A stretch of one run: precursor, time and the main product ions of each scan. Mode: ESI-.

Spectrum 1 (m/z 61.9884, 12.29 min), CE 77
n	Peak m/z	I
1	61.9884	1000
2	45.9935	71

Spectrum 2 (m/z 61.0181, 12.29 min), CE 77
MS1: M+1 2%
n	Peak m/z	I
1	61.0181	1000

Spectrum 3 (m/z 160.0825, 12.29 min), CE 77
n	Peak m/z	I
1	160.0827	1000
2	98.0628	728
3	143.0557	417
4	49.0255	378

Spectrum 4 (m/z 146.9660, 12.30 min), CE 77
n	Peak m/z	I
1	61.9884	1000
2	45.9935	36
3	129.0199	14

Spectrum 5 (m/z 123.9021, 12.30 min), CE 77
n	Peak m/z	I
1	123.9022	1000
2	94.0294	43
3	41.0144	30
4	60.1254	29
5	100.4297	26
6	109.5916	25
7	53.1891	24
8	49.1866	24

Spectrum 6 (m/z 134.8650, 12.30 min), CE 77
n	Peak m/z	I
1	134.8658	1000
2	99.9259	270
3	111.9308	24

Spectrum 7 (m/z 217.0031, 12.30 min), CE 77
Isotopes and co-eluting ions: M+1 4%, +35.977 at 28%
n	Peak m/z	I
1	59.0139	1000
2	174.9930	324
3	65.8862	104

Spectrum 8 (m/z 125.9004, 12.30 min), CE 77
n	Peak m/z	I
1	125.9000	1000
2	63.3551	54
3	69.1812	49
4	46.1341	48
5	80.7372	46
6	67.0459	45
7	94.5022	40

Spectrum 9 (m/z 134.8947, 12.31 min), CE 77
n	Peak m/z	I
1	134.8948	1000
2	99.9258	118
3	125.8879	11
4	113.0988	10

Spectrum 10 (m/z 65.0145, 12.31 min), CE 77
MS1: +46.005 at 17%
n	Peak m/z	I
1	65.0146	1000
2	64.0068	53

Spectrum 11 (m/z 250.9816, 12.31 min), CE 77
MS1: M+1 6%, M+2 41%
n	Peak m/z	I
1	65.0889	1000
2	77.4054	947

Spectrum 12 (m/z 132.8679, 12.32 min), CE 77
n	Peak m/z	I
1	132.8680	1000
2	115.0037	65
3	71.0141	46
4	42.0392	21

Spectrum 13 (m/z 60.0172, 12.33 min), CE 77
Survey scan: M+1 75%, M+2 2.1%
n	Peak m/z	I
1	60.0173	1000

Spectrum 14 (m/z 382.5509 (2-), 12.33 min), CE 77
n	Peak m/z	I
1	134.0473	1000
2	339.0785	331
3	158.9253	287
4	96.9697	184
5	419.0453	160
6	357.0895	138
7	272.9577	134
8	211.0015	97
9	686.1425	89
10	174.9803	78
11	346.0552	77
12	107.0364	75
13	408.0137	68
14	313.8481	45
15	192.9917	44
16	533.0722	41
17	208.0382	40
18	517.8536	39
19	163.0160	39
20	286.9982	37
21	96.1377	35
22	82.9544	35

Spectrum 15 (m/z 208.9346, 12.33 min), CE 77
n	Peak m/z	I
1	135.3890	1000
2	53.8855	854
3	47.7388	836
4	125.0093	820
5	57.9991	789

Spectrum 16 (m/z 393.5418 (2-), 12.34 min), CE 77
n	Peak m/z	I
1	708.1323	1000
2	131.6391	822
3	94.0846	759

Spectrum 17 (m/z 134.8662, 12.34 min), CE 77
n	Peak m/z	I
1	134.8658	1000
2	99.9259	253
3	100.7389	22
4	45.7895	21
5	50.4685	21
6	109.1631	20
7	72.6554	20
8	40.2848	19

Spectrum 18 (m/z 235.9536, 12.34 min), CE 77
n	Peak m/z	I
1	59.0140	1000
2	100.9600	457
3	68.2906	433
4	63.7856	430
5	74.0074	384
6	58.4981	375

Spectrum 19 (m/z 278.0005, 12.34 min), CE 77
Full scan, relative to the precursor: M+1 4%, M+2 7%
n	Peak m/z	I
1	200.6664	1000
2	99.1039	975
3	148.4937	921
4	102.3918	843
5	187.0175	809

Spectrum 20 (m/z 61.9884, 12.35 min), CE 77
n	Peak m/z	I
1	61.9884	1000
2	45.9935	67

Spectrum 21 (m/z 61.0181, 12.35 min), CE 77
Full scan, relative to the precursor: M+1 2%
n	Peak m/z	I
1	61.0181	1000
2	60.9934	6

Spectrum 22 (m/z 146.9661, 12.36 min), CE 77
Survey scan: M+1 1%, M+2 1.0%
n	Peak m/z	I
1	61.9885	1000
2	129.0195	99
3	85.0298	39
4	45.9936	29
5	57.0346	28
6	103.0402	23
7	101.0241	13

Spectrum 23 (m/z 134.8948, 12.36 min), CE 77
n	Peak m/z	I
1	134.8948	1000
2	99.9260	143
3	43.9094	10

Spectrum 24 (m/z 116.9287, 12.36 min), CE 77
n	Peak m/z	I
1	116.9287	1000
2	73.0296	430
3	99.9259	314
4	99.0090	41
5	51.9418	10

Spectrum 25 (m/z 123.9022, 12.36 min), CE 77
n	Peak m/z	I
1	123.9023	1000
2	84.0678	36
3	46.9971	34
4	41.0308	33

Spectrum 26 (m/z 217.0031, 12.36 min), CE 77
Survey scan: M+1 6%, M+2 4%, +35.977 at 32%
n	Peak m/z	I
1	59.0139	1000
2	174.9929	318
3	181.7735	111
4	79.1705	101
5	111.7011	96
6	119.8301	96
7	56.0806	84
8	108.2169	82

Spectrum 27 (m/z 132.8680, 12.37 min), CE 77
n	Peak m/z	I
1	132.8681	1000
2	115.0039	81
3	71.0138	43
4	66.0378	18

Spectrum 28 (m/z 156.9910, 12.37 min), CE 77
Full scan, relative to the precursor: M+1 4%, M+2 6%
n	Peak m/z	I
1	59.0139	1000
2	116.5398	75
3	97.0399	73
4	41.7716	69
5	42.3334	63
6	48.1756	59

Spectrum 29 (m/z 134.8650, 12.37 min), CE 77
n	Peak m/z	I
1	134.8658	1000
2	99.9259	270
3	57.8960	18

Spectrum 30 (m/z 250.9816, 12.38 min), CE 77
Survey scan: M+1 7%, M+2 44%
n	Peak m/z	I
1	202.3023	1000
2	148.9471	824
3	115.0819	822
4	50.7161	752
5	95.5621	733
6	52.9123	714
7	92.2667	713

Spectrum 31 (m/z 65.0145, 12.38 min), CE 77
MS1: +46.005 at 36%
n	Peak m/z	I
1	65.0146	1000
2	45.3416	55

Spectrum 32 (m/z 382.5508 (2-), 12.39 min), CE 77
n	Peak m/z	I
1	134.0473	1000
2	339.0783	289
3	158.9254	265
4	96.9698	185
5	419.0456	174
6	357.0885	166
7	686.1450	161
8	272.9576	130
9	211.0016	113
10	107.0365	91
11	174.9806	85
12	346.0560	75
13	408.0124	62
14	208.0377	42
15	254.9476	38
16	92.0256	35
17	533.0771	29
18	191.0125	28
19	352.9230	27
20	306.5598	27
21	656.0666	25
22	118.6530	24

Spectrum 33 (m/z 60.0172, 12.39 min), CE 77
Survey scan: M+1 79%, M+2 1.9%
n	Peak m/z	I
1	60.0173	1000

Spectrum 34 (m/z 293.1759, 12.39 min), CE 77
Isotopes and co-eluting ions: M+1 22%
n	Peak m/z	I
1	221.1549	1000
2	236.1058	599
3	220.1470	565
4	192.1152	120

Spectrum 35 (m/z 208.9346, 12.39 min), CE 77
n	Peak m/z	I
1	49.5118	1000
2	107.1773	955
3	53.7905	890
4	60.2188	806
5	101.3049	770
6	100.9571	712

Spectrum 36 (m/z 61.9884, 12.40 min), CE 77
n	Peak m/z	I
1	61.9885	1000
2	45.9935	76

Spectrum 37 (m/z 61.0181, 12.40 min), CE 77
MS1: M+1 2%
n	Peak m/z	I
1	61.0181	1000

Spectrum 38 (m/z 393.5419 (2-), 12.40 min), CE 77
n	Peak m/z	I
1	85.0215	1000
2	185.8473	958
3	180.9911	949

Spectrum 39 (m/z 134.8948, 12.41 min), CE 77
n	Peak m/z	I
1	134.8948	1000
2	99.9259	109
3	52.0473	8

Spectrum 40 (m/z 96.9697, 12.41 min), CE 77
n	Peak m/z	I
1	78.9591	1000
2	96.9697	359
3	51.0815	14
4	79.3124	14

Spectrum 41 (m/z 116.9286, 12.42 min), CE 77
n	Peak m/z	I
1	116.9286	1000
2	99.9259	355
3	73.0296	311
4	99.0094	27
5	59.0137	12

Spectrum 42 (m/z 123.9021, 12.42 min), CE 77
n	Peak m/z	I
1	123.9023	1000
2	94.0300	48
3	70.0585	33

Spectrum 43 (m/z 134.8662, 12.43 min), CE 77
n	Peak m/z	I
1	134.8660	1000
2	99.9258	460
3	64.9654	27

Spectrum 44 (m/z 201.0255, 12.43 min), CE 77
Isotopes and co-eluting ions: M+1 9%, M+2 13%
n	Peak m/z	I
1	59.0139	1000
2	157.0358	59
3	201.0278	45
4	60.0721	34

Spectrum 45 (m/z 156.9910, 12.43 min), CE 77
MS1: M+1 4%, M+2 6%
n	Peak m/z	I
1	59.0139	1000
2	121.6096	85
3	62.8455	80

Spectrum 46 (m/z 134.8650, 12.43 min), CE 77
n	Peak m/z	I
1	134.8659	1000
2	99.9260	464
3	79.7483	38
4	57.1394	33
5	64.2993	33

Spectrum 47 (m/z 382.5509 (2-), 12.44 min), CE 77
n	Peak m/z	I
1	134.0474	1000
2	339.0774	310
3	158.9252	198
4	96.9696	172
5	419.0434	167
6	211.0010	145
7	408.0121	137
8	272.9557	131
9	107.0364	109
10	346.0574	87
11	357.0896	73
12	174.9816	69
13	497.5663	66
14	158.6393	61
15	97.5142	59
16	164.1454	58
17	360.4142	58
18	146.0898	57
19	373.0378	57

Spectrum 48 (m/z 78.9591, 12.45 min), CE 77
n	Peak m/z	I
1	78.9591	1000
2	62.9642	16

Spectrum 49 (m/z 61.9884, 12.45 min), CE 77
n	Peak m/z	I
1	61.9884	1000
2	45.9935	64

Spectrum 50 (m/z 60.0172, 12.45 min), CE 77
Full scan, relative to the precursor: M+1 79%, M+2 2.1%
n	Peak m/z	I
1	60.0173	1000

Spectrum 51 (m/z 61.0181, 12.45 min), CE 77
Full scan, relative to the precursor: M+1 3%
n	Peak m/z	I
1	61.0181	1000

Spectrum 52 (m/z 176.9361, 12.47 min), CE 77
n	Peak m/z	I
1	78.9591	1000
2	158.9254	133
3	176.9357	83
4	61.9372	12
5	100.1372	11

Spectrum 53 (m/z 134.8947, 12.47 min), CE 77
n	Peak m/z	I
1	134.8948	1000
2	99.9261	126
3	77.9545	17

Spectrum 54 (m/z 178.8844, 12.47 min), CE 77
n	Peak m/z	I
1	78.9591	1000
2	178.8845	209
3	96.9695	90

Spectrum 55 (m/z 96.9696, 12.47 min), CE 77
n	Peak m/z	I
1	78.9591	1000
2	96.9697	438

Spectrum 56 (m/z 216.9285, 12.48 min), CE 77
n	Peak m/z	I
1	78.9591	1000
2	96.9697	937
3	59.0138	308
4	174.9925	73
5	210.9590	40

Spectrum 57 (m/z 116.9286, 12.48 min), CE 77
n	Peak m/z	I
1	116.9286	1000
2	73.0296	779
3	99.9258	400
4	99.0090	115
5	80.9807	45

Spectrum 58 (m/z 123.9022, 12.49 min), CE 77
n	Peak m/z	I
1	123.9022	1000
2	65.0506	44
3	58.0381	42
4	87.8719	36
5	47.9952	34

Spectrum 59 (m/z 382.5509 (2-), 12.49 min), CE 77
n	Peak m/z	I
1	134.0475	1000
2	357.0903	221
3	339.0810	203
4	96.9698	183
5	158.9259	172
6	215.4475	148
7	314.2589	145
8	367.1009	125
9	81.3096	117
10	139.4692	114

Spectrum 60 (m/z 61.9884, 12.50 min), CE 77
n	Peak m/z	I
1	61.9885	1000
2	45.9935	64

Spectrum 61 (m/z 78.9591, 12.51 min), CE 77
n	Peak m/z	I
1	78.9592	1000
2	62.9642	24

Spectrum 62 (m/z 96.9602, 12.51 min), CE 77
n	Peak m/z	I
1	78.9592	1000

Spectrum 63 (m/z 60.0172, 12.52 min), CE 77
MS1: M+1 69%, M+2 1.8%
n	Peak m/z	I
1	60.0173	1000

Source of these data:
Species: Escherichia coli
MS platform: Thermo Orbitrap Exploris 240
Material: bacterial cell pellet
Time: 2 h
Treatment: untreated growth control
Strain: clinical isolate
This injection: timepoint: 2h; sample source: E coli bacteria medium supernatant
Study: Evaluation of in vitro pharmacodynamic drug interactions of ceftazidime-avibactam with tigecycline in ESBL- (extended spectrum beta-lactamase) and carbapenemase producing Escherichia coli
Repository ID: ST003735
